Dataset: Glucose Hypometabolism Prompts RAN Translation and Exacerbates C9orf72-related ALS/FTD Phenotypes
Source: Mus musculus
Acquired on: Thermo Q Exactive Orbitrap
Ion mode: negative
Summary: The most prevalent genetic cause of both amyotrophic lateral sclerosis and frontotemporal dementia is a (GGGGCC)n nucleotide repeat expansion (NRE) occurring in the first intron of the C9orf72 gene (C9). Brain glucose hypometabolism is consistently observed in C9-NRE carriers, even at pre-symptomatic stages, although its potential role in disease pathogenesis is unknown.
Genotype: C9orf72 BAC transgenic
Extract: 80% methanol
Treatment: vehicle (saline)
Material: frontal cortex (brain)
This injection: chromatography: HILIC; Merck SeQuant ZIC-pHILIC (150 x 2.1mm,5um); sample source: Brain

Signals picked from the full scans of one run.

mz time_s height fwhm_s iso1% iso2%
221.030 428 4.2e4 13 - -
507.065 428 2.9e4 26 - -
721.143 428 2.6e4 17 - -
715.125 428 2.5e4 17 - -
431.079 429 1.2e5 25 15 -
167.002 429 5.1e4 12 - -
447.054 429 2.8e4 24 - -
371.058 429 2.1e4 24 - -
119.069 430 2.6e4 83 - -
189.004 432 1.5e5 24 - -
191.078 432 5.7e4 11 - -
441.090 432 4.1e4 17 - -
272.883 432 3.8e4 22 - -
212.090 432 3.8e4 14 - -
201.088 432 2.9e4 11 - -
110.958 432 2.8e4 11 - -
322.114 432 2.2e4 8 - -
226.012 433 2.0e5 46 - -
253.031 433 1.1e5 45 - -
125.900 433 5.5e4 29 - -
161.009 433 4.7e4 19 - -
188.056 433 4.4e4 14 - -
413.057 433 3.5e4 9 - -
321.046 433 2.5e4 10 - -
119.039 434 3.4e4 23 - -
119.000 434 2.7e4 49 - -
147.066 436 4.7e4 12 - -
381.030 436 4.0e4 41 - -
172.025 436 2.8e4 45 - -
125.044 436 2.3e4 151 - -
85.029 437 1.5e5 60 - -
352.088 437 6.5e4 10 - -
242.065 437 5.8e4 12 - -
304.067 437 4.8e4 9 - -
334.078 437 4.5e4 10 - -
250.057 437 4.3e4 35 - -
728.152 437 4.1e4 12 - -
119.030 437 3.7e4 53 - -
220.996 437 3.0e4 87 - -
106.981 437 2.4e4 8 - -
149.045 438 1.8e5 18 - -
209.066 438 7.6e4 20 - -
196.061 438 2.0e4 12 - -
145.050 439 1.5e5 37 - -
365.036 439 1.2e5 31 16 -
228.009 439 6.7e4 48 - -
382.062 439 2.9e4 22 - -
347.025 441 1.9e5 26 - -
145.014 441 1.3e5 46 - -
364.052 441 7.9e4 25 - -
181.072 441 6.8e4 10 - -
128.040 441 3.2e4 70 - -
121.050 441 3.1e4 13 - -
337.015 441 2.1e4 27 - -
383.046 442 8.9e4 41 18 -
340.034 442 6.3e4 14 - -
169.062 442 5.2e4 16 - -
175.025 442 3.2e4 45 - -
164.986 442 3.1e4 13 - -
122.025 443 1.5e5 9 - -
148.007 443 7.6e4 13 - -
127.004 443 6.5e4 159 - -
251.041 443 4.5e4 33 - -
118.023 443 2.9e4 146 - -
118.014 443 2.4e4 32 - -
130.014 445 3.7e4 50 - -
112.012 445 3.4e4 44 - -
139.999 445 2.9e4 34 - -
235.034 445 2.8e4 43 - -
348.029 445 2.6e4 21 - -
358.045 446 1.4e5 13 12 -
190.072 446 3.4e4 13 - -
339.983 446 2.6e4 12 - -
383.119 447 4.7e4 13 - -
141.011 447 3.4e4 28 - -
190.018 447 2.5e4 9 - -
255.012 447 2.5e4 39 - -
156.001 449 1.1e5 106 - -
220.082 449 8.1e4 30 - -
280.103 449 5.8e4 13 - -
387.108 449 2.1e4 8 - -
273.997 450 1.1e5 14 - -
258.916 450 1.1e5 16 - -
334.896 450 6.2e4 17 - -
202.026 450 4.8e4 43 - -
257.919 450 3.7e4 14 - -
308.056 450 2.3e4 6 - -
336.893 450 2.3e4 14 - -
192.958 450 2.3e4 61 - -
304.044 451 2.3e5 9 9 33
302.099 451 1.7e5 12 13 -
256.059 451 5.8e4 26 - -
275.994 451 3.5e4 13 - -
188.897 451 2.4e4 10 - -
282.119 451 2.1e4 17 - -
283.078 452 6.9e4 13 - -
285.085 452 5.4e4 14 - -
206.049 452 3.4e4 9 - -
199.038 452 2.6e4 12 - -
100.012 452 2.4e4 43 - -
222.098 454 1.2e5 17 - -
355.067 454 6.2e4 10 - -
125.900 454 5.6e4 18 - -
306.059 454 5.1e4 12 - -
193.072 454 2.6e4 18 - -
258.056 454 2.0e4 21 - -
230.046 455 1.9e5 13 - -
340.070 455 1.8e5 10 13 -
373.077 455 1.3e5 12 17 -
322.060 455 1.1e5 12 - -
163.061 455 8.4e4 14 - -
319.076 455 4.7e4 9 - -
100.040 455 3.8e4 35 - -
339.086 455 3.8e4 10 - -
369.133 455 3.3e4 13 - -
206.013 455 3.0e4 10 - -
312.050 455 2.4e4 10 - -
188.036 455 2.3e4 10 - -
196.028 456 1.2e5 10 - -
322.009 456 8.6e4 9 - -
194.997 456 4.3e4 13 - -
208.028 456 3.2e4 10 - -
258.075 456 2.1e4 17 - -
168.066 456 2.1e4 162 - -
165.077 458 3.5e4 17 - -
205.071 458 2.2e4 126 - -
132.868 459 3.8e4 20 - -
141.012 459 3.0e4 35 - -
149.944 459 2.8e4 44 - -
134.865 459 2.3e4 22 - -
231.050 459 2.0e4 12 - -
199.072 460 3.6e4 13 - -
137.987 462 5.3e4 17 - -
237.008 462 2.9e4 46 - -
350.109 462 2.9e4 14 - -
234.975 462 2.2e4 41 - -
390.981 462 2.0e4 22 - -
352.088 463 1.1e5 10 - -
283.028 463 4.5e4 40 - -
276.931 463 2.9e4 41 - -
157.006 463 2.7e4 65 - -
234.008 463 2.1e4 11 - -
334.027 463 2.0e4 7 - -
170.997 464 1.2e5 21 - -
192.023 464 5.7e4 44 - -
132.982 464 4.9e4 52 - -
102.028 464 3.0e4 106 - -
172.830 464 2.5e4 8 - -
168.836 464 2.3e4 9 - -
128.040 464 2.2e4 14 - -
118.969 464 2.0e4 39 - -
208.934 466 1.4e5 18 - -
225.007 466 1.3e5 10 - -
235.953 466 9.1e4 22 - -
209.012 466 8.7e4 13 - -
147.946 466 6.4e4 80 - -
125.900 466 5.6e4 8 - -
170.833 466 4.0e4 10 - -
141.023 466 3.5e4 41 - -
163.025 466 3.2e4 21 - -
305.023 467 5.4e4 38 - -
246.981 467 4.0e4 53 - -
233.978 467 2.7e4 26 - -
328.964 467 2.6e4 31 - -
286.911 467 2.3e4 13 - -
141.012 467 2.1e4 12 - -
220.976 467 2.0e4 5 - -
328.045 468 5.6e4 10 - -
463.012 468 3.6e4 32 - -
283.068 468 3.0e4 12 - -
148.033 468 2.7e4 62 - -
263.012 468 2.7e4 38 - -
204.970 468 2.7e4 39 - -
328.984 468 2.1e4 36 - -
89.001 469 2.8e5 11 - -
217.083 469 1.4e5 9 - -
89.140 469 5.5e4 5 - -
289.037 469 4.8e4 8 - -
340.924 469 4.0e4 36 - -
215.128 469 3.9e4 8 - -
387.026 469 3.0e4 14 - -
336.899 469 2.6e4 14 - -
179.955 469 2.4e4 5 - -
274.112 471 1.1e5 11 - -
381.009 471 7.2e4 38 - -
146.082 471 5.8e4 10 - -
233.077 471 5.5e4 9 - -
310.114 471 4.4e4 21 - -
143.046 471 4.3e4 10 - -
352.104 471 3.9e4 39 - -
385.024 471 3.4e4 11 - -
348.952 471 3.4e4 6 - -
256.995 471 3.4e4 12 - -
223.020 472 1.4e5 48 - -
271.974 472 9.6e4 9 - -
181.009 472 5.0e4 22 - -
192.002 472 4.3e4 11 - -
89.015 473 2.8e5 12 - -
177.957 473 1.0e5 15 - -
128.071 473 8.4e4 15 - -
272.972 473 5.0e4 20 - -
185.979 473 4.6e4 10 - -
114.024 474 1.9e5 15 - -
300.112 474 7.3e4 10 - -
151.051 474 6.7e4 75 - -
261.046 474 6.7e4 10 - -
210.012 474 2.8e4 15 - -
185.012 476 1.6e5 12 - -
126.998 476 1.5e5 14 - -
925.706 476 1.3e5 11 - -
293.033 476 1.2e5 9 - -
135.027 476 8.9e4 15 - -
222.011 476 5.3e4 11 - -
71.014 477 2.5e5 18 - -
277.024 477 1.8e5 10 - -
289.985 477 1.5e5 17 - -
192.998 477 1.4e5 16 - -
281.051 478 2.7e5 22 - -
269.979 478 2.0e5 19 - -
280.067 478 1.3e5 7 - -
290.983 478 1.0e5 17 - -
133.031 478 8.3e4 21 - -
217.010 478 3.3e4 16 - -
172.018 478 3.1e4 10 - -
186.975 479 2.1e5 10 - -
187.107 479 1.3e5 10 - -
211.008 479 1.2e5 15 - -
298.989 479 1.1e5 12 - -
146.983 479 3.0e4 12 - -
125.001 481 3.1e5 18 - -
366.963 481 1.0e5 20 - -
89.033 482 2.8e5 15 - -
89.013 482 2.6e5 6 - -
231.036 482 1.0e5 17 - -
125.900 482 9.2e4 9 - -
154.947 482 7.7e4 17 - -
151.025 482 3.5e4 16 - -
89.031 483 2.1e5 15 - -
89.035 483 1.9e5 14 - -
262.989 483 1.4e5 21 - -
218.006 483 1.1e5 82 - -
198.074 483 7.3e4 11 - -
348.953 483 5.2e4 9 - -
208.934 484 1.7e5 17 - -
194.906 484 1.5e5 16 - -
217.035 484 1.3e5 10 - -
216.013 484 1.3e5 5 - -
289.037 484 7.0e4 6 - -
122.033 484 4.9e4 7 - -
352.104 484 2.3e4 28 - -
182.058 485 5.5e4 7 - -
256.996 485 2.1e4 8 - -
232.979 487 2.6e5 44 - -
256.095 487 9.5e4 12 - -
157.087 487 7.2e4 129 - -
151.040 488 1.2e5 21 - -
174.954 488 6.6e4 23 - -
232.924 488 6.5e4 16 - -
372.116 488 6.1e4 12 - -
149.024 488 4.4e4 70 - -
263.012 488 3.5e4 11 - -
192.066 488 3.1e4 16 - -
235.953 489 2.0e5 13 - -
364.087 489 1.1e5 13 - -
196.059 489 9.2e4 12 - -
210.931 489 5.9e4 12 - -
152.035 489 4.4e4 10 - -
313.931 489 4.3e4 11 - -
286.912 489 3.4e4 7 - -
272.883 489 3.0e4 10 - -
236.953 489 2.5e4 10 - -
283.078 490 9.0e4 15 - -
209.012 490 7.3e4 21 - -
235.039 490 6.2e4 11 - -
228.009 490 6.2e4 16 - -
446.090 490 5.7e4 10 - -
89.037 490 4.5e4 17 - -
364.052 490 2.7e4 10 - -
292.031 490 2.7e4 10 - -
158.989 490 2.5e4 8 - -
234.975 490 2.4e4 7 - -
156.963 492 1.7e5 13 - -
170.997 492 1.1e5 16 - -
125.900 492 7.4e4 10 - -
383.046 492 6.7e4 32 - -
215.993 492 6.2e4 5 - -
196.072 492 5.9e4 9 - -
101.061 492 5.5e4 37 - -
229.996 492 5.1e4 15 - -
137.986 492 5.0e4 30 - -
91.031 492 4.4e4 10 - -
133.052 492 3.2e4 23 - -
271.105 492 2.8e4 12 - -
328.963 492 2.7e4 7 - -
251.040 492 2.7e4 10 - -
90.050 492 2.5e4 12 - -
192.958 492 2.5e4 19 - -
139.007 492 2.3e4 6 - -
87.020 492 2.3e4 5 - -
166.014 492 2.2e4 7 - -
227.999 493 1.1e5 24 - -
173.957 493 9.7e4 24 - -
347.025 493 8.5e4 17 - -
151.018 493 6.6e4 10 - -
381.009 493 4.2e4 12 - -
87.020 493 2.3e4 11 - -
156.991 494 2.9e5 39 - -
686.141 494 8.1e4 13 - -
131.091 494 5.7e4 127 - -
187.038 494 5.7e4 9 - -
163.025 494 4.5e4 17 - -
131.071 494 4.5e4 81 - -
252.145 494 4.4e4 12 - -
204.087 494 3.4e4 13 - -
193.024 494 2.3e4 10 - -
409.109 494 2.0e4 6 - -
211.082 495 1.7e5 11 7 -
365.036 495 6.6e4 16 - -
249.078 495 4.8e4 10 - -
119.025 495 3.4e4 17 - -
189.088 495 3.1e4 10 - -
158.959 495 2.2e4 6 - -
151.019 496 1.3e5 7 - -
202.026 496 5.0e4 62 - -
287.007 496 4.1e4 7 - -
150.002 496 3.9e4 18 - -
163.015 496 2.5e4 60 - -
169.050 496 2.2e4 18 - -
383.119 498 6.6e4 15 - -
345.141 498 4.2e4 12 - -
315.032 498 3.0e4 11 - -
126.056 498 2.6e4 18 - -
323.098 498 2.5e4 11 - -
326.045 498 2.3e4 9 - -
151.020 499 1.8e5 13 - -
280.103 499 1.4e5 9 - -
128.030 499 1.2e5 5 - -
357.088 499 7.6e4 11 - -
153.005 499 4.8e4 13 - -
141.011 499 3.1e4 11 - -
88.012 499 2.6e4 88 - -
203.056 499 2.5e4 6 - -
177.019 499 2.3e4 26 - -
174.992 500 1.8e5 91 - -
122.025 500 1.7e5 53 - -
127.998 500 7.0e4 10 - -
147.066 500 6.0e4 13 - -
220.996 500 3.7e4 62 - -
155.071 500 3.2e4 16 - -
150.056 500 3.1e4 11 - -
271.068 500 2.9e4 9 - -
198.090 500 2.9e4 9 - -
87.045 500 2.9e4 21 - -
406.159 500 2.3e4 6 - -
319.078 501 2.6e5 11 17 -
325.042 501 1.6e5 16 - -
108.020 501 1.1e5 15 - -
322.114 501 7.6e4 12 - -
153.998 501 7.1e4 15 - -
286.024 501 5.5e4 11 - -
203.023 501 5.4e4 29 - -
108.045 501 4.9e4 18 - -
343.053 501 4.8e4 15 - -
304.063 501 4.7e4 16 - -
224.023 501 4.3e4 21 - -
368.027 501 3.5e4 10 - -
115.051 501 3.0e4 11 - -
112.015 501 2.9e4 11 - -
281.065 501 2.8e4 10 - -
172.061 501 2.7e4 11 - -
151.282 501 2.4e4 9 - -
178.051 501 2.1e4 17 - -
169.017 502 2.5e5 5 - -
257.078 502 7.2e4 9 - -
344.029 502 5.9e4 13 - -
292.041 502 5.6e4 15 - -
303.997 502 5.4e4 11 - -
159.030 502 4.8e4 19 - -
150.017 502 4.7e4 13 - -
171.020 502 4.6e4 10 - -
176.056 502 4.5e4 13 - -
361.063 502 3.3e4 7 - -
311.062 502 3.0e4 6 - -
138.030 502 2.2e4 7 - -
384.052 502 2.2e4 7 - -
309.015 502 2.1e4 10 - -
279.059 504 1.4e5 9 - -
379.977 504 5.4e4 11 - -
240.969 504 4.0e4 33 - -
158.126 504 3.4e4 18 - -
374.044 504 2.9e4 9 - -
111.045 504 2.2e4 15 - -
381.030 504 2.0e4 10 - -
89.003 505 2.2e5 5 - -
121.039 505 7.1e4 24 - -
303.000 505 5.1e4 13 - -
113.061 505 2.9e4 77 - -
109.029 505 2.9e4 22 - -
232.020 505 2.2e4 7 - -
227.201 505 2.2e4 11 - -
